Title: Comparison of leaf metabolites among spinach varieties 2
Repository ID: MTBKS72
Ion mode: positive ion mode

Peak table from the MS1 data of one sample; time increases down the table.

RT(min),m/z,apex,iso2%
35.85,379.033,1.7e4,-
35.85,394.851,1.6e4,-
35.85,376.030,1.5e4,-
35.85,270.312,1.2e4,-
35.88,215.844,3.4e4,-
35.88,818.410,2.7e4,-
35.88,612.209,2.7e4,-
35.88,345.512,2.7e4,-
35.88,223.549,2.5e4,-
35.88,502.535,2.3e4,-
35.88,235.178,2.2e4,-
35.88,327.669,2.2e4,-
35.88,377.036,1.9e4,-
35.88,378.024,1.3e4,-
35.88,1119.662,1.1e4,-
35.90,394.856,3.6e4,-
35.90,215.841,3.5e4,-
35.90,270.313,3.2e4,-
35.90,539.580,3.0e4,-
35.90,1092.061,2.8e4,-
35.90,552.789,2.7e4,-
35.90,425.228,2.7e4,-
35.90,607.266,2.2e4,-
35.90,380.027,1.9e4,-
35.90,690.978,1.9e4,-
35.90,550.847,1.5e4,-
35.90,614.195,1.5e4,-
35.90,327.692,1.4e4,-
35.93,304.641,3.5e4,-
35.93,1456.417,3.2e4,-
35.93,610.212,3.1e4,-
35.93,405.216,2.9e4,-
35.93,126.013,2.0e4,-
35.93,134.901,2.0e4,-
35.93,378.028,1.8e4,-
35.93,405.467,1.8e4,-
35.93,125.348,1.8e4,-
35.93,541.270,1.5e4,-
35.93,235.177,1.4e4,-
35.93,117.590,1.2e4,-
35.96,179.868,3.2e4,-
35.96,154.174,2.5e4,-
35.96,1101.638,2.5e4,-
35.96,179.871,2.5e4,-
35.96,154.173,2.2e4,-
35.96,405.709,1.7e4,-
35.96,117.591,1.3e4,-
35.98,368.543,3.2e4,-
35.98,134.902,3.0e4,-
35.98,818.912,2.8e4,-
35.98,223.554,2.6e4,-
35.98,327.653,2.5e4,-
35.98,345.518,2.4e4,-
35.98,810.948,1.4e4,-
35.98,1123.620,1.0e4,-
36.01,368.559,3.3e4,-
36.01,188.020,3.3e4,-
36.01,539.614,3.1e4,-
36.01,1141.657,1.9e4,-
36.01,378.046,1.4e4,-
36.01,223.548,1.2e4,-
36.04,460.676,3.3e4,-
36.04,1104.706,3.3e4,-
36.04,179.869,3.1e4,-
36.04,269.799,3.0e4,-
36.04,345.515,2.7e4,-
36.04,189.019,2.5e4,-
36.04,539.623,2.2e4,-
36.04,338.687,2.1e4,-
36.08,353.269,2.9e4,-
36.08,327.666,2.3e4,-
36.08,1132.738,1.9e4,-
36.17,266.233,2.5e4,-
36.20,249.206,1.8e4,-
36.23,249.207,2.0e4,-
36.26,825.391,1.5e4,-
36.29,404.207,1.7e4,-
36.29,1238.687,1.5e4,-
36.33,387.181,2.3e4,-
36.33,215.844,1.8e4,-
36.33,1232.617,1.1e4,-
36.39,1238.355,1.5e4,-
36.39,691.045,1.3e4,-
36.39,378.030,1.2e4,-
36.39,376.033,1.2e4,-
36.46,840.401,2.9e4,-
36.46,502.560,1.6e4,-
36.46,826.421,1.3e4,-
36.49,552.791,2.3e4,-
36.49,690.973,2.3e4,-
36.49,381.036,2.0e4,-
36.53,539.592,1.7e4,-
36.53,502.541,1.5e4,-
36.58,552.826,2.5e4,-
36.58,502.574,1.9e4,-
36.58,378.030,1.4e4,-
36.61,460.691,2.6e4,-
36.61,469.355,1.3e4,-
36.64,345.510,3.2e4,-
36.64,327.659,2.3e4,-
36.64,325.184,2.1e4,-
36.64,540.935,1.1e4,-
36.66,368.540,3.5e4,-
36.66,236.185,3.0e4,-
36.66,1125.682,2.1e4,-
36.66,223.548,1.8e4,-
36.66,127.333,1.7e4,-
36.69,345.507,3.3e4,-
36.69,394.877,3.3e4,-
36.69,266.233,1.5e4,-
36.72,394.872,3.4e4,-
36.72,425.246,3.3e4,-
36.72,126.543,3.1e4,-
36.72,1149.596,3.0e4,-
36.72,253.080,2.5e4,-
36.72,253.090,2.2e4,-
36.72,327.652,2.2e4,-
36.72,126.544,1.6e4,-
36.72,368.549,1.4e4,-
36.75,425.235,3.7e4,-
36.75,394.856,3.2e4,-
36.75,338.688,2.7e4,-
36.75,699.356,2.5e4,-
36.75,425.247,2.2e4,-
36.75,215.322,1.6e4,-
36.80,614.255,2.2e4,-
36.80,694.381,1.6e4,-
36.83,789.741,3.1e4,-
36.83,394.880,2.1e4,-
36.83,425.258,1.5e4,-
36.83,502.570,1.5e4,-
36.89,269.799,1.7e4,-
36.92,541.615,2.5e4,-
36.95,539.613,1.3e4,-
36.98,359.726,1.0e4,-
37.01,840.401,2.4e4,-
37.01,614.205,2.3e4,-
37.01,502.545,1.6e4,-
37.01,269.806,1.5e4,-
37.01,215.841,1.4e4,-
37.01,179.869,1.3e4,-
37.01,811.390,1.3e4,-
37.01,368.534,1.3e4,-
37.01,812.914,1.0e4,-
37.10,435.251,1.6e4,-
37.16,921.344,2.7e4,-
37.16,325.238,2.4e4,-
37.16,368.547,2.1e4,-
37.16,378.030,1.0e4,-
37.16,345.514,1.0e4,-
37.19,691.024,3.5e4,-
37.19,614.246,3.4e4,-
37.19,469.280,2.9e4,-
37.19,1095.560,2.4e4,-
37.19,990.593,2.1e4,-
37.19,269.803,1.5e4,-
37.19,539.607,1.5e4,-
37.19,610.212,1.3e4,-
37.22,359.741,1.9e4,-
37.22,1053.556,1.6e4,-
37.22,359.728,1.4e4,-
37.22,215.840,1.2e4,-
37.28,690.988,2.8e4,-
37.28,614.213,2.8e4,-
37.28,789.698,2.7e4,-
37.28,394.855,2.6e4,-
37.28,552.795,2.6e4,-
37.28,611.288,2.3e4,-
37.28,425.227,1.9e4,-
37.28,502.539,1.9e4,-
37.28,460.663,1.8e4,-
37.28,223.550,1.2e4,-
37.31,612.209,1.1e4,-
37.31,382.030,1.1e4,-
37.34,253.087,2.0e4,-
37.34,269.800,1.5e4,-
37.37,359.732,1.8e4,-
37.37,539.597,1.5e4,-
37.40,425.239,2.5e4,-
37.40,1105.579,2.5e4,-
37.43,552.805,3.6e4,-
37.43,921.327,2.5e4,-
37.43,541.615,2.1e4,-
37.43,368.538,1.7e4,-
37.46,552.813,3.1e4,-
37.46,789.708,3.1e4,-
37.46,789.721,3.1e4,-
37.46,1105.594,2.6e4,-
37.46,182.161,1.8e4,-
37.46,345.507,1.2e4,-
37.48,394.870,3.0e4,-
37.48,502.559,2.8e4,-
37.48,425.246,2.5e4,-
37.48,615.405,1.9e4,-
37.48,345.512,1.2e4,-
37.51,614.203,2.8e4,-
37.51,552.785,2.3e4,-
37.51,179.868,1.2e4,-
37.51,179.871,1.2e4,-
37.51,376.033,1.1e4,-
37.56,551.352,2.1e4,-
37.62,614.252,3.5e4,-
37.62,552.831,3.2e4,-
37.62,394.882,2.2e4,-
37.65,614.258,2.0e4,-
37.65,382.030,1.1e4,-
37.71,807.379,1.1e4,-
37.74,539.617,1.0e4,-
37.77,541.616,2.5e4,-
37.77,368.547,1.7e4,-
37.79,425.244,2.8e4,-
37.79,460.680,2.5e4,-
37.79,1048.550,1.3e4,-
37.82,789.730,3.3e4,-
37.82,460.686,1.8e4,-
37.82,253.087,1.4e4,-
37.85,552.819,3.2e4,-
37.85,502.563,2.4e4,-
37.85,539.599,1.8e4,-
37.85,269.805,1.4e4,-
37.85,1361.255,1.3e4,-
37.87,789.704,3.4e4,-
37.87,394.862,3.0e4,-
37.87,607.265,1.8e4,-
37.87,551.854,1.7e4,-
37.87,215.842,1.4e4,-
37.87,378.030,1.4e4,-
37.87,539.583,1.2e4,-
37.90,614.211,3.2e4,-
37.90,236.185,2.8e4,-
37.90,1105.554,2.2e4,-
37.93,690.991,3.1e4,-
37.93,425.236,2.2e4,-
37.93,394.855,1.7e4,-
37.93,405.458,1.2e4,-
37.93,179.868,1.1e4,-
37.97,921.326,2.6e4,-
38.00,502.554,1.9e4,-
38.00,394.867,1.9e4,-
38.03,327.662,1.2e4,-
38.03,378.030,1.0e4,-
38.06,425.248,2.0e4,-
38.06,269.802,1.7e4,-
38.06,502.560,1.7e4,-
38.06,460.688,1.6e4,-
38.06,539.587,1.3e4,-
38.09,359.077,2.9e4,-
38.15,502.578,1.7e4,-
38.15,315.254,1.4e4,-
38.18,691.048,3.2e4,-
38.18,679.390,3.1e4,-
38.18,552.846,2.1e4,-
38.18,696.417,2.0e4,-
38.18,394.892,1.8e4,-
38.18,460.706,1.6e4,-
38.18,269.799,1.4e4,-
38.21,381.036,1.7e4,-
38.25,1105.620,2.2e4,-
38.25,502.573,2.2e4,-
38.28,691.028,3.8e4,-
38.28,614.250,3.5e4,-
38.28,394.881,2.4e4,-
38.28,425.255,2.3e4,-
38.28,378.030,1.3e4,-
38.28,345.521,1.3e4,-
38.28,215.844,1.3e4,-
38.28,405.458,1.2e4,-
38.31,460.691,2.2e4,-
38.31,376.033,1.4e4,-
38.34,502.568,2.0e4,-
38.37,614.239,2.7e4,-
38.37,691.015,2.6e4,-
38.37,552.820,2.5e4,-
38.37,394.875,2.4e4,-
38.37,425.250,1.8e4,-
38.37,368.551,1.6e4,-
38.40,614.232,1.5e4,-
38.40,394.871,1.1e4,-
38.40,345.518,1.1e4,-
38.40,253.087,1.0e4,-
38.44,612.209,1.1e4,-
38.47,541.615,2.4e4,-
38.47,368.559,1.5e4,-
38.50,509.288,1.2e4,-
38.50,378.030,1.1e4,-
38.50,818.515,1.0e4,-
38.53,552.826,2.9e4,-
38.53,789.742,2.9e4,-
38.53,1382.005,2.5e4,-
38.53,921.360,2.3e4,-
38.53,551.352,2.0e4,-
38.56,154.173,1.2e4,-
38.56,840.401,1.0e4,-
38.59,789.760,2.5e4,-
38.59,460.701,2.0e4,-
38.59,381.036,1.7e4,-
38.59,368.562,1.4e4,-
38.59,179.868,1.3e4,-
38.62,327.664,1.2e4,-
38.65,691.055,3.3e4,-
38.65,614.274,3.1e4,-
38.65,789.774,2.4e4,-
38.65,460.713,2.0e4,-
38.65,817.512,1.3e4,-
38.65,345.532,1.0e4,-
38.69,469.354,1.4e4,-
38.69,812.409,1.2e4,-
38.75,552.859,1.6e4,-
38.78,691.020,3.0e4,-
38.81,541.615,2.5e4,-
38.84,359.735,1.9e4,-
38.90,789.760,3.5e4,-
38.90,368.561,1.7e4,-
38.90,539.585,1.6e4,-
38.90,541.949,1.4e4,-
38.93,696.417,2.6e4,-
38.93,460.704,2.0e4,-
38.96,425.254,2.5e4,-
38.99,812.418,2.4e4,-
38.99,382.030,1.3e4,-
39.02,691.077,1.5e4,-
39.02,502.599,1.3e4,-
39.05,327.659,1.2e4,-
39.08,551.352,1.8e4,-
39.08,539.609,1.5e4,-
39.08,1097.718,1.3e4,-
39.08,823.374,1.2e4,-
39.08,179.869,1.2e4,-
39.11,366.337,2.3e4,-
39.14,236.185,2.7e4,-
39.14,423.275,2.6e4,-
39.17,270.146,1.1e4,-
39.17,215.845,1.0e4,-
39.17,179.870,1.0e4,-
39.20,691.055,3.2e4,-
39.20,789.777,2.7e4,-
39.20,1105.668,2.0e4,-
39.20,502.591,2.0e4,-
39.20,460.707,2.0e4,-
39.20,921.399,1.7e4,-
39.23,394.887,3.1e4,-
39.23,502.583,2.5e4,-
39.23,921.380,2.4e4,-
39.23,1382.033,2.4e4,-
39.23,425.264,2.4e4,-
39.23,345.528,1.2e4,-
39.23,325.201,1.1e4,-
39.36,809.395,3.2e4,-
39.36,614.243,3.0e4,-
39.39,394.891,2.4e4,-
39.39,269.804,1.5e4,-
39.39,378.031,1.2e4,-
39.39,818.411,1.1e4,-
39.42,691.057,2.6e4,-
39.42,394.898,1.7e4,-
39.42,425.274,1.2e4,-
39.42,359.730,1.2e4,-
39.48,425.268,2.5e4,-
39.50,368.566,1.7e4,-
39.50,1097.706,1.7e4,-
39.50,502.590,1.4e4,-
39.55,789.748,3.2e4,-
39.55,552.833,2.8e4,-
39.55,551.352,1.6e4,-
39.55,1049.554,1.1e4,-
39.55,223.553,1.1e4,-
39.55,259.162,1.0e4,-
39.58,691.070,2.2e4,-
39.58,614.284,2.1e4,-
39.58,327.666,1.5e4,-
39.58,995.608,1.3e4,-
39.58,345.525,1.2e4,-
39.58,1361.255,1.0e4,-
39.60,394.881,2.6e4,-
39.60,502.574,2.5e4,-
39.60,1470.085,2.5e4,-
39.60,460.692,2.0e4,-
39.60,1126.595,1.5e4,-
39.63,552.825,3.3e4,-
39.63,1469.753,2.7e4,-
39.63,1109.852,1.1e4,-
39.65,1470.421,3.2e4,-
39.65,1102.565,2.9e4,-
39.65,502.559,2.3e4,-
39.65,614.225,2.3e4,-
39.65,425.239,2.0e4,-
39.65,1103.315,2.0e4,-
39.65,539.592,2.0e4,-
39.65,394.871,1.9e4,-
39.65,359.735,1.7e4,-
39.65,215.842,1.7e4,-
39.65,1050.059,1.6e4,-
39.65,1102.316,1.5e4,-
39.65,378.031,1.4e4,-
39.68,359.727,1.8e4,-
39.68,269.800,1.6e4,-
39.68,215.843,1.5e4,-
39.68,179.868,1.4e4,-
39.68,376.033,1.2e4,-
39.68,345.518,1.1e4,-
